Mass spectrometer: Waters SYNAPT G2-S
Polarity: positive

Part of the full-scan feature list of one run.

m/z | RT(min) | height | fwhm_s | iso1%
299.182 | 10.38 | 8.4e2 | 10 | -
350.256 | 10.40 | 2.0e3 | 22 | 30
331.004 | 10.40 | 7.4e2 | 9 | -
171.133 | 10.40 | 5.9e2 | 9 | -
376.263 | 10.43 | 1.1e4 | 8 | -
250.997 | 10.43 | 4.6e3 | 8 | -
348.992 | 10.43 | 4.6e3 | 8 | -
98.977 | 10.43 | 4.1e3 | 8 | -
350.989 | 10.43 | 4.0e3 | 8 | -
174.987 | 10.43 | 3.9e3 | 8 | -
252.995 | 10.43 | 2.6e3 | 8 | -
476.177 | 10.43 | 2.5e3 | 8 | -
460.201 | 10.43 | 2.5e3 | 8 | -
327.009 | 10.43 | 2.0e3 | 8 | -
785.307 | 10.43 | 1.4e3 | 8 | 72
176.984 | 10.43 | 1.2e3 | 8 | -
352.987 | 10.43 | 1.2e3 | 8 | -
769.330 | 10.43 | 9.3e2 | 8 | -
635.194 | 10.43 | 6.1e2 | 8 | -
239.087 | 10.47 | 1.0e3 | 42 | -
419.179 | 10.47 | 5.4e2 | 12 | -
269.099 | 10.51 | 8.5e2 | 24 | -
252.121 | 10.54 | 1.7e3 | 5 | -
460.207 | 10.54 | 6.5e2 | 9 | -
214.122 | 10.56 | 2.9e3 | 8 | -
184.880 | 10.56 | 7.5e2 | 56 | -
137.958 | 10.56 | 5.8e2 | 88 | -
579.376 | 10.59 | 9.0e2 | 5 | -
349.107 | 10.59 | 6.8e2 | 5 | -
413.143 | 10.59 | 5.8e2 | 52 | -
601.392 | 10.59 | 5.3e2 | 12 | -
285.202 | 10.62 | 1.0e3 | 7 | -
329.231 | 10.65 | 2.5e3 | 7 | -
374.330 | 10.65 | 1.7e3 | 7 | -
507.212 | 10.65 | 9.3e2 | 7 | -
409.289 | 10.67 | 1.7e3 | 6 | -
268.262 | 10.67 | 1.6e3 | 6 | -
304.300 | 10.72 | 2.2e3 | 6 | -
258.277 | 10.72 | 1.9e3 | 6 | -
272.294 | 10.74 | 1.0e3 | 17 | -
135.110 | 10.74 | 7.2e2 | 10 | -
173.074 | 10.74 | 6.9e2 | 14 | -
209.186 | 10.78 | 2.4e3 | 10 | 20
191.175 | 10.78 | 7.3e2 | 7 | -
249.181 | 10.78 | 7.2e2 | 13 | -
235.165 | 10.78 | 6.8e2 | 39 | -
365.210 | 10.78 | 6.0e2 | 19 | -
213.181 | 10.79 | 7.4e2 | 12 | -
165.986 | 10.79 | 6.6e2 | 10 | -
415.128 | 10.81 | 5.4e2 | 9 | -
239.159 | 10.83 | 1.4e3 | 4 | -
254.082 | 10.83 | 1.2e3 | 5 | -
399.154 | 10.83 | 8.8e2 | 5 | -
377.171 | 10.83 | 7.7e2 | 6 | -
241.175 | 10.86 | 1.4e3 | 4 | -
284.237 | 10.86 | 8.1e2 | 11 | -
219.171 | 10.86 | 7.0e2 | 10 | -
285.203 | 10.88 | 6.6e3 | 8 | 9
301.178 | 10.88 | 1.3e3 | 8 | -
72.930 | 10.88 | 8.9e2 | 70 | -
198.182 | 10.88 | 7.7e2 | 10 | -
151.091 | 10.88 | 5.3e2 | 13 | -
353.212 | 10.93 | 1.5e3 | 10 | 25
293.208 | 10.97 | 2.9e3 | 10 | 20
337.235 | 10.97 | 2.5e3 | 16 | 31
253.215 | 10.97 | 9.8e2 | 6 | -
309.183 | 10.97 | 8.5e2 | 14 | -
523.207 | 10.97 | 5.8e2 | 25 | -
186.180 | 11.00 | 2.8e3 | 15 | -
285.094 | 11.00 | 2.0e3 | 13 | -
241.881 | 11.00 | 9.6e2 | 111 | -
381.266 | 11.00 | 8.2e2 | 10 | -
507.231 | 11.00 | 7.3e2 | 8 | -
187.183 | 11.00 | 6.8e2 | 11 | -
337.107 | 11.03 | 4.1e4 | 8 | -
149.054 | 11.03 | 8.0e3 | 8 | -
435.207 | 11.03 | 2.8e3 | 11 | 27
105.026 | 11.03 | 1.9e3 | 10 | -
451.180 | 11.03 | 1.8e3 | 10 | -
357.241 | 11.03 | 1.5e3 | 8 | -
395.212 | 11.03 | 7.7e2 | 15 | -
341.196 | 11.03 | 6.8e2 | 19 | -
379.222 | 11.03 | 6.2e2 | 6 | -
321.129 | 11.03 | 5.4e2 | 16 | -
253.138 | 11.06 | 1.3e3 | 13 | -
597.248 | 11.06 | 7.8e2 | 9 | -
103.948 | 11.06 | 7.3e2 | 80 | -
307.188 | 11.06 | 6.5e2 | 20 | -
113.053 | 11.15 | 5.2e2 | 26 | -
839.322 | 11.18 | 8.8e3 | 9 | -
823.346 | 11.18 | 7.8e3 | 9 | 47
818.391 | 11.18 | 3.5e3 | 9 | -
820.400 | 11.18 | 6.0e2 | 8 | -
271.166 | 11.18 | 5.2e2 | 20 | -
430.895 | 11.21 | 4.8e3 | 6 | -
432.892 | 11.21 | 3.8e3 | 6 | -
320.920 | 11.21 | 2.4e3 | 6 | -
354.287 | 11.21 | 2.1e3 | 8 | -
283.188 | 11.21 | 8.8e2 | 17 | -
87.997 | 11.21 | 7.0e2 | 13 | -
98.977 | 11.21 | 6.4e2 | 6 | -
175.127 | 11.21 | 6.2e2 | 8 | -
359.244 | 11.21 | 6.0e2 | 8 | -
193.155 | 11.21 | 5.5e2 | 16 | -
332.333 | 11.24 | 7.3e3 | 8 | 24
318.923 | 11.24 | 1.7e3 | 11 | -
322.181 | 11.24 | 1.2e3 | 11 | 34
295.227 | 11.24 | 5.3e2 | 11 | -
402.364 | 11.27 | 8.0e3 | 9 | 28
283.262 | 11.27 | 1.8e3 | 14 | -
249.180 | 11.31 | 1.4e3 | 17 | 26
251.161 | 11.31 | 1.2e3 | 11 | -
149.017 | 11.36 | 1.3e3 | 8 | -
213.885 | 11.36 | 6.5e2 | 42 | -
241.175 | 11.39 | 1.2e3 | 4 | -
398.173 | 11.39 | 5.3e2 | 28 | -
137.981 | 11.41 | 6.9e2 | 73 | -
542.404 | 11.41 | 6.7e2 | 6 | -
436.353 | 11.41 | 5.3e2 | 19 | -
315.194 | 11.43 | 7.4e2 | 8 | -
413.274 | 11.43 | 5.4e2 | 28 | -
326.379 | 11.46 | 6.7e3 | 7 | 29
200.196 | 11.46 | 3.4e3 | 7 | -
199.165 | 11.46 | 8.1e2 | 13 | -
237.220 | 11.46 | 5.4e2 | 10 | -
327.079 | 11.49 | 2.2e4 | 9 | 17
349.062 | 11.49 | 2.9e3 | 7 | -
137.035 | 11.49 | 6.5e2 | 48 | -
465.251 | 11.49 | 5.6e2 | 13 | -
416.381 | 11.52 | 8.2e2 | 7 | -
295.188 | 11.52 | 6.8e2 | 14 | -
307.094 | 11.57 | 1.4e3 | 6 | -
397.167 | 11.57 | 1.1e3 | 59 | -
322.182 | 11.57 | 8.1e2 | 7 | -
296.294 | 11.60 | 1.4e3 | 6 | -
285.093 | 11.60 | 1.4e3 | 13 | 22
437.322 | 11.60 | 1.1e3 | 9 | -
140.988 | 11.60 | 5.5e2 | 27 | -
399.364 | 11.62 | 1.3e3 | 6 | -
237.182 | 11.62 | 9.4e2 | 10 | -
181.118 | 11.62 | 7.4e2 | 13 | -
289.153 | 11.64 | 6.1e3 | 8 | -
98.977 | 11.64 | 3.8e3 | 8 | -
211.106 | 11.64 | 3.4e3 | 6 | -
267.170 | 11.64 | 2.7e3 | 5 | -
155.041 | 11.64 | 2.6e3 | 5 | -
124.958 | 11.64 | 1.1e3 | 70 | -
215.886 | 11.64 | 6.8e2 | 19 | -
195.170 | 11.64 | 5.7e2 | 6 | -
605.370 | 11.64 | 5.3e2 | 16 | -
179.081 | 11.64 | 5.3e2 | 11 | -
823.352 | 11.67 | 7.0e2 | 17 | -
293.209 | 11.67 | 6.5e2 | 20 | -
449.268 | 11.67 | 5.9e2 | 14 | -
293.153 | 11.67 | 5.3e2 | 18 | -
235.166 | 11.70 | 9.0e3 | 9 | 23
161.090 | 11.70 | 6.8e3 | 9 | 18
249.183 | 11.70 | 5.1e3 | 9 | -
133.058 | 11.70 | 2.2e3 | 9 | -
357.173 | 11.70 | 2.1e3 | 50 | -
176.114 | 11.70 | 1.7e3 | 10 | -
284.294 | 11.70 | 1.4e3 | 24 | -
287.198 | 11.70 | 1.4e3 | 12 | -
313.162 | 11.70 | 1.1e3 | 7 | -
565.369 | 11.70 | 7.0e2 | 13 | -
122.957 | 11.70 | 6.6e2 | 90 | -
119.078 | 11.70 | 5.1e2 | 14 | -
430.397 | 11.73 | 4.7e3 | 9 | 27
275.109 | 11.73 | 3.2e3 | 9 | -
209.150 | 11.73 | 2.4e3 | 12 | -
177.122 | 11.73 | 1.5e3 | 9 | -
241.214 | 11.73 | 1.2e3 | 13 | -
263.197 | 11.73 | 9.9e2 | 17 | -
565.870 | 11.73 | 9.8e2 | 9 | -
609.396 | 11.73 | 7.1e2 | 13 | -
413.142 | 11.73 | 6.8e2 | 37 | -
587.381 | 11.73 | 6.3e2 | 9 | -
283.078 | 11.79 | 2.4e3 | 11 | 11
521.338 | 11.79 | 1.8e3 | 9 | 55
543.354 | 11.79 | 1.6e3 | 9 | -
499.824 | 11.79 | 9.4e2 | 9 | -
936.609 | 11.82 | 2.2e3 | 11 | 61
457.300 | 11.82 | 2.1e3 | 11 | 26
297.217 | 11.82 | 9.4e2 | 13 | -
876.565 | 11.82 | 9.0e2 | 17 | 55
451.286 | 11.82 | 7.2e2 | 9 | -
980.646 | 11.82 | 5.9e2 | 9 | -
372.192 | 11.82 | 5.3e2 | 24 | -
892.578 | 11.86 | 5.1e3 | 8 | 47
355.227 | 11.86 | 5.0e3 | 6 | -
577.220 | 11.86 | 4.0e3 | 13 | 15
105.027 | 11.86 | 3.4e3 | 11 | -
561.247 | 11.86 | 3.0e3 | 8 | -
377.211 | 11.86 | 2.7e3 | 6 | -
556.290 | 11.86 | 1.7e3 | 6 | 28
400.385 | 11.86 | 1.6e3 | 6 | -
788.507 | 11.86 | 1.4e3 | 8 | -
105.063 | 11.86 | 1.4e3 | 11 | -
118.058 | 11.86 | 1.3e3 | 13 | -
832.537 | 11.86 | 1.2e3 | 8 | -
477.310 | 11.86 | 1.1e3 | 8 | -
219.171 | 11.86 | 1.1e3 | 8 | -
371.190 | 11.86 | 1.0e3 | 37 | -
255.133 | 11.86 | 9.5e2 | 9 | -
365.140 | 11.89 | 4.0e4 | 9 | 19
381.114 | 11.89 | 8.9e3 | 9 | 22
848.549 | 11.89 | 7.0e3 | 9 | 52
163.070 | 11.89 | 4.4e3 | 11 | 17
325.213 | 11.89 | 4.0e3 | 11 | 25
962.456 | 11.89 | 8.9e2 | 9 | 38
358.175 | 11.89 | 7.1e2 | 52 | -
495.257 | 11.89 | 6.4e2 | 26 | -
804.520 | 11.92 | 6.1e3 | 9 | 49
760.492 | 11.92 | 2.3e3 | 13 | 48
479.281 | 11.92 | 1.5e3 | 19 | -
203.101 | 11.92 | 8.6e2 | 9 | -
335.224 | 11.92 | 5.3e2 | 13 | -
399.256 | 11.98 | 2.8e4 | 7 | 18
489.220 | 11.98 | 1.1e4 | 9 | 25
395.211 | 11.98 | 9.8e3 | 9 | 26
484.263 | 11.98 | 4.6e3 | 13 | 29
716.462 | 11.98 | 1.7e3 | 9 | -
672.433 | 11.98 | 1.6e3 | 7 | -
467.236 | 11.98 | 1.6e3 | 15 | -
225.108 | 11.98 | 1.2e3 | 17 | -
335.127 | 12.01 | 8.8e4 | 6 | 18
351.102 | 12.01 | 3.4e4 | 6 | 19
505.194 | 12.01 | 1.0e4 | 9 | 25
149.017 | 12.01 | 1.0e4 | 8 | 9
299.161 | 12.01 | 4.6e3 | 9 | -
163.033 | 12.01 | 3.2e3 | 6 | -
276.051 | 12.01 | 3.0e3 | 6 | -
91.047 | 12.01 | 2.7e3 | 13 | -
205.082 | 12.01 | 1.6e3 | 6 | -
199.068 | 12.01 | 1.2e3 | 13 | -
278.047 | 12.01 | 1.2e3 | 6 | -
110.064 | 12.01 | 9.6e2 | 13 | -
219.988 | 12.01 | 5.1e2 | 15 | -
361.238 | 12.04 | 3.5e3 | 6 | 20
313.236 | 12.04 | 3.4e3 | 8 | -
405.267 | 12.04 | 2.9e3 | 6 | -
269.207 | 12.04 | 1.9e3 | 8 | -
427.310 | 12.04 | 1.9e3 | 11 | -
271.151 | 12.04 | 1.9e3 | 6 | -
444.340 | 12.04 | 1.8e3 | 6 | -
383.283 | 12.04 | 1.8e3 | 6 | -
329.210 | 12.04 | 1.3e3 | 8 | -
251.162 | 12.04 | 1.3e3 | 13 | -
388.399 | 12.11 | 3.5e3 | 7 | -
277.212 | 12.14 | 9.5e2 | 21 | -
301.141 | 12.20 | 2.1e4 | 9 | 16
273.183 | 12.20 | 5.8e3 | 11 | 16
317.115 | 12.20 | 2.4e3 | 7 | -
121.021 | 12.20 | 1.7e3 | 11 | -
453.793 | 12.20 | 1.6e3 | 13 | -
163.033 | 12.20 | 1.4e3 | 9 | -
237.219 | 12.23 | 7.5e2 | 13 | -
181.117 | 12.26 | 9.1e2 | 8 | -
790.578 | 12.26 | 6.2e2 | 12 | -
255.230 | 12.26 | 5.9e2 | 15 | -
747.551 | 12.32 | 6.9e2 | 12 | -
658.495 | 12.34 | 5.4e3 | 9 | 29
702.522 | 12.34 | 5.1e3 | 11 | 58
679.425 | 12.34 | 6.2e2 | 9 | -
396.212 | 12.34 | 5.2e2 | 21 | -
614.466 | 12.40 | 9.0e3 | 7 | 30
575.118 | 12.40 | 7.2e3 | 11 | 26
597.100 | 12.40 | 4.6e3 | 9 | 26
613.076 | 12.40 | 3.5e3 | 9 | 42
592.146 | 12.40 | 2.6e3 | 11 | 32
453.793 | 12.40 | 2.4e3 | 11 | -
591.367 | 12.40 | 1.7e3 | 14 | -
635.398 | 12.40 | 1.4e3 | 14 | -
620.178 | 12.40 | 1.0e3 | 7 | -
570.437 | 12.43 | 6.8e3 | 9 | -
766.559 | 12.43 | 2.4e3 | 9 | -
526.407 | 12.47 | 5.0e3 | 8 | 29
722.528 | 12.47 | 1.5e3 | 10 | 56
547.338 | 12.47 | 9.5e2 | 8 | -
487.334 | 12.47 | 9.3e2 | 6 | -
531.363 | 12.47 | 9.0e2 | 8 | -
369.355 | 12.47 | 7.6e2 | 21 | -
659.499 | 12.47 | 6.7e2 | 11 | -
369.127 | 12.47 | 5.1e2 | 10 | -
227.197 | 12.50 | 4.2e3 | 16 | 18
482.378 | 12.50 | 2.2e3 | 14 | 31
678.502 | 12.50 | 1.6e3 | 13 | 44
427.287 | 12.50 | 6.3e2 | 13 | -
691.513 | 12.50 | 5.5e2 | 21 | -
265.251 | 12.50 | 5.4e2 | 23 | -
634.471 | 12.53 | 1.9e3 | 7 | 43
228.229 | 12.53 | 1.5e3 | 9 | -
269.246 | 12.53 | 6.6e2 | 14 | -
283.223 | 12.56 | 2.7e3 | 9 | -
590.443 | 12.56 | 2.7e3 | 9 | 32
243.881 | 12.56 | 1.0e3 | 36 | -
218.150 | 12.56 | 5.9e2 | 32 | -
573.374 | 12.56 | 5.4e2 | 12 | -
321.241 | 12.56 | 5.3e2 | 28 | -
368.429 | 12.62 | 4.0e3 | 12 | -
546.415 | 12.62 | 2.1e3 | 9 | 28
502.383 | 12.62 | 1.4e3 | 9 | 35
117.063 | 12.62 | 1.3e3 | 11 | -
458.357 | 12.62 | 1.3e3 | 9 | -
270.278 | 12.62 | 1.2e3 | 12 | -
327.253 | 12.62 | 1.0e3 | 23 | -
419.283 | 12.62 | 8.7e2 | 14 | -
479.287 | 12.62 | 5.8e2 | 19 | -
331.226 | 12.64 | 2.3e3 | 9 | 30
313.214 | 12.64 | 1.7e3 | 29 | -
375.254 | 12.64 | 1.7e3 | 9 | -
668.641 | 12.64 | 1.2e3 | 30 | 35
329.189 | 12.64 | 1.0e3 | 10 | -
479.280 | 12.64 | 9.3e2 | 30 | -
255.208 | 12.64 | 7.6e2 | 16 | -
550.446 | 12.64 | 7.4e2 | 21 | -
414.438 | 12.64 | 5.5e2 | 9 | -
425.223 | 12.67 | 2.0e3 | 5 | -
441.196 | 12.67 | 1.2e3 | 5 | -
291.229 | 12.67 | 6.0e2 | 29 | -
236.167 | 12.70 | 5.2e2 | 19 | -
708.588 | 12.73 | 1.6e3 | 19 | 43
864.561 | 12.73 | 7.4e2 | 13 | -
273.220 | 12.73 | 6.1e2 | 21 | -
561.248 | 12.73 | 5.3e2 | 11 | -
638.628 | 12.76 | 1.4e3 | 27 | 51
100.503 | 12.76 | 5.4e2 | 27 | -
309.204 | 12.79 | 8.8e3 | 9 | -
143.953 | 12.85 | 1.1e3 | 80 | -
99.505 | 12.85 | 1.1e3 | 24 | -
122.957 | 12.88 | 1.1e3 | 53 | -
87.997 | 12.88 | 8.2e2 | 35 | -
137.958 | 12.88 | 7.1e2 | 55 | -
315.232 | 12.88 | 6.4e2 | 13 | -
396.216 | 12.88 | 5.4e2 | 19 | -
752.613 | 12.88 | 5.4e2 | 48 | -
98.954 | 12.91 | 8.7e3 | 78 | -
297.240 | 12.91 | 5.6e3 | 10 | 15
100.950 | 12.91 | 3.5e3 | 76 | -
141.977 | 12.91 | 2.6e3 | 85 | -
140.075 | 12.91 | 8.3e2 | 82 | -
928.738 | 12.91 | 7.1e2 | 22 | -
140.986 | 12.91 | 7.0e2 | 10 | -
78.992 | 12.91 | 6.1e2 | 62 | -
117.953 | 12.91 | 6.1e2 | 38 | -
167.981 | 12.91 | 6.0e2 | 51 | -
173.075 | 12.95 | 6.4e2 | 32 | -
251.045 | 12.98 | 3.8e3 | 9 | -
124.958 | 12.98 | 2.0e3 | 52 | -
228.228 | 12.98 | 1.6e3 | 15 | -
395.209 | 12.98 | 1.1e3 | 15 | -
90.500 | 12.98 | 9.8e2 | 32 | -
664.533 | 12.98 | 7.8e2 | 40 | 92
183.108 | 12.98 | 5.9e2 | 77 | -
305.246 | 12.98 | 5.9e2 | 30 | -
142.092 | 12.98 | 5.7e2 | 11 | -
733.573 | 12.98 | 5.3e2 | 13 | -
139.982 | 13.01 | 6.3e3 | 83 | -
115.957 | 13.01 | 1.1e3 | 59 | -
113.957 | 13.07 | 1.9e3 | 68 | -
419.288 | 13.07 | 7.0e2 | 17 | -
672.549 | 13.07 | 5.9e2 | 13 | -
363.314 | 13.10 | 5.3e3 | 8 | -
407.343 | 13.10 | 3.6e3 | 6 | -
385.297 | 13.10 | 2.8e3 | 8 | -
97.962 | 13.10 | 2.6e3 | 78 | -
424.371 | 13.10 | 2.0e3 | 6 | -
99.505 | 13.10 | 1.1e3 | 54 | -
606.487 | 13.10 | 9.4e2 | 11 | 55
89.053 | 13.10 | 6.1e2 | 13 | -
689.559 | 13.10 | 6.0e2 | 15 | -
174.072 | 13.10 | 5.4e2 | 82 | -
341.268 | 13.14 | 4.4e3 | 8 | 22
357.243 | 13.14 | 2.1e3 | 11 | -
165.985 | 13.14 | 8.9e2 | 37 | -
442.311 | 13.14 | 8.1e2 | 23 | -
171.144 | 13.14 | 7.5e2 | 80 | -
195.119 | 13.14 | 7.2e2 | 55 | -
133.080 | 13.14 | 6.7e2 | 9 | -
761.600 | 13.14 | 6.3e2 | 29 | -
932.803 | 13.14 | 5.4e2 | 65 | -
102.947 | 13.17 | 8.0e2 | 29 | -
284.237 | 13.17 | 7.9e2 | 128 | -
126.953 | 13.17 | 7.6e2 | 45 | -
684.512 | 13.17 | 5.9e2 | 9 | -
83.053 | 13.17 | 5.6e2 | 114 | -
99.962 | 13.20 | 1.3e3 | 57 | -
425.333 | 13.20 | 6.1e2 | 19 | -
164.088 | 13.20 | 5.9e2 | 19 | -
269.098 | 13.26 | 1.4e5 | 9 | 16
241.065 | 13.26 | 5.1e3 | 9 | 12
184.029 | 13.26 | 1.8e3 | 7 | -
103.949 | 13.26 | 1.5e3 | 85 | -
141.952 | 13.26 | 1.4e3 | 44 | -
612.573 | 13.26 | 7.7e2 | 7 | -
140.990 | 13.26 | 6.2e2 | 45 | -
231.133 | 13.26 | 5.4e2 | 31 | -
885.701 | 13.29 | 7.9e2 | 13 | -
947.766 | 13.29 | 7.1e2 | 30 | -
656.550 | 13.29 | 6.4e2 | 13 | -
